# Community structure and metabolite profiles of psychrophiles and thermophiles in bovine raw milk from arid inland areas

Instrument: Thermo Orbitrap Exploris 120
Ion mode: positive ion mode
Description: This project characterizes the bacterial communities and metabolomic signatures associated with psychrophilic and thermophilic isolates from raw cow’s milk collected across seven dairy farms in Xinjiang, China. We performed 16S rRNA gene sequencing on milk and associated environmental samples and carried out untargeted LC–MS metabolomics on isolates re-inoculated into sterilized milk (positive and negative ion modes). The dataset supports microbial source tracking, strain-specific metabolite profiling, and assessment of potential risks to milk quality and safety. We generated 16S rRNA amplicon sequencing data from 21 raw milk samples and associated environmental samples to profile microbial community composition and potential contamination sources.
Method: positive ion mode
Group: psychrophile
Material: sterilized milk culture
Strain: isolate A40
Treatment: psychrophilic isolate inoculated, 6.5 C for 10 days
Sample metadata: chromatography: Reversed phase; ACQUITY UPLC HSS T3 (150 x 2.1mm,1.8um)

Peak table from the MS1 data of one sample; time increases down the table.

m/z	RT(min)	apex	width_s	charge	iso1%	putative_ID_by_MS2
508.582	6.88	7.6e5	36	-	-
498.299	6.88	5.5e5	2	1	29
113.964	6.90	1.9e6	7	-	-
272.259	6.91	8.3e5	13	-	-
226.160	6.91	7.4e5	2	-	-
363.196	6.91	5.9e5	15	-	-
228.233	6.92	1.6e6	3	1	20	C14H29NO [M+H]+
284.295	6.93	1.8e7	6	1	20
722.507	6.93	5.1e5	3	-	-
423.217	6.94	5.7e5	3	1	26
708.401	6.94	3.7e5	5	-	-
427.394	6.95	5.5e5	16	-	-
678.479	6.96	6.6e5	4	-	-
111.020	6.97	2.4e6	37	-	-
110.522	6.97	1.0e6	31	-	-
634.454	6.97	9.8e5	3	1	38	C33H64NO10+
396.457	6.98	4.7e5	3	1	30
639.409	6.98	4.3e5	3	-	-
441.394	6.98	5.2e5	5	-	-
862.033	6.98	3.8e5	4	-	-
595.383	6.99	6.5e5	3	1	32
109.522	6.99	5.3e5	19	-	-
312.327	6.99	1.4e7	8	1	22
590.428	6.99	1.2e6	3	1	36
546.401	7.00	1.2e6	3	1	30
551.356	7.00	6.9e5	3	1	32
454.499	7.00	4.9e5	13	-	-
494.291	7.01	5.0e5	3	-	-
358.981	7.02	4.7e6	3	1	12
502.375	7.02	1.0e6	3	1	41
458.349	7.02	8.1e5	3	-	-
362.975	7.02	4.4e5	3	-	-
324.290	7.02	4.3e5	2	-	-
463.304	7.02	1.3e6	3	1	35
507.330	7.02	1.1e6	3	1	35
654.604	7.02	5.1e5	29	-	-
369.393	7.02	3.7e5	18	-	-
425.215	7.02	1.9e8	3	1	23
336.327	7.02	1.5e7	5	1	24	C22H41NO [M+H]+
827.441	7.02	8.5e6	2	1	44
448.291	7.02	3.4e6	3	1	24
419.278	7.02	1.1e6	3	1	28
493.203	7.02	1.1e6	3	-	-
319.300	7.02	9.4e5	5	-	-
185.081	7.02	6.7e5	3	-	-
157.013	7.02	5.8e5	3	-	-
853.399	7.02	5.3e5	3	-	-
441.190	7.02	5.0e5	3	-	-
414.323	7.02	4.8e5	3	-	-
129.018	7.02	4.5e5	1	-	-
457.172	7.02	4.1e5	3	-	-
411.363	7.02	3.9e5	19	-	-
403.234	7.03	4.9e7	3	1	23
329.160	7.03	1.0e7	3	1	19
361.223	7.03	2.4e6	3	1	24	C18H33O7+
249.593	7.03	8.5e5	3	2	37
217.035	7.03	7.4e5	3	-	-
213.076	7.03	5.6e5	3	-	-
269.139	7.03	4.5e5	3	-	-
466.242	7.03	4.0e5	3	-	-
259.154	7.03	6.8e5	3	-	-
456.169	7.04	1.8e6	3	-	-
273.097	7.04	1.5e6	3	1	13	C12H17O7+
503.158	7.04	1.0e6	3	-	-
430.193	7.04	9.5e5	2	2	63
270.107	7.04	6.2e5	2	-	-
375.252	7.04	6.0e5	3	-	-
850.221	7.04	4.7e5	6	-	-
385.069	7.04	3.8e5	3	-	-
383.071	7.05	7.4e5	2	-	-
278.248	7.05	5.4e5	4	-	-
368.389	7.06	1.3e6	19	-	-	C24H50NO+
457.282	7.06	7.2e5	3	-	-
228.233	7.06	6.6e5	3	-	-
480.267	7.06	5.0e5	3	-	-
203.180	7.06	3.2e6	3	1	15	C15H23+
909.498	7.07	6.1e5	2	1	51
507.273	7.07	1.5e7	2	1	31
485.291	7.07	1.1e7	3	1	32	C29H41O6+
479.263	7.07	1.9e6	3	-	-
298.311	7.07	1.2e6	5	-	-	C19H40NO+
295.173	7.07	8.6e5	3	1	25
340.285	7.07	4.0e5	3	-	-
502.318	7.08	1.1e7	3	1	34
530.349	7.08	5.1e6	3	1	41
528.333	7.08	1.8e6	3	1	37	C31H46NO6+
308.259	7.08	1.1e6	3	1	26	C19H34NO2+
337.202	7.08	6.2e5	3	-	-
290.622	7.08	4.0e5	2	2	44
399.273	7.09	7.5e5	5	-	-
526.396	7.09	5.8e5	5	-	-
570.422	7.09	4.5e5	5	-	-
443.299	7.10	8.0e5	6	1	28
482.370	7.10	5.8e5	6	1	34
487.325	7.10	5.7e5	5	-	-
438.344	7.11	5.1e5	5	-	-
200.201	7.11	4.3e5	3	-	-
843.613	7.14	3.8e5	9	-	-
688.523	7.15	8.7e5	5	1	41
582.474	7.15	4.8e5	3	1	53
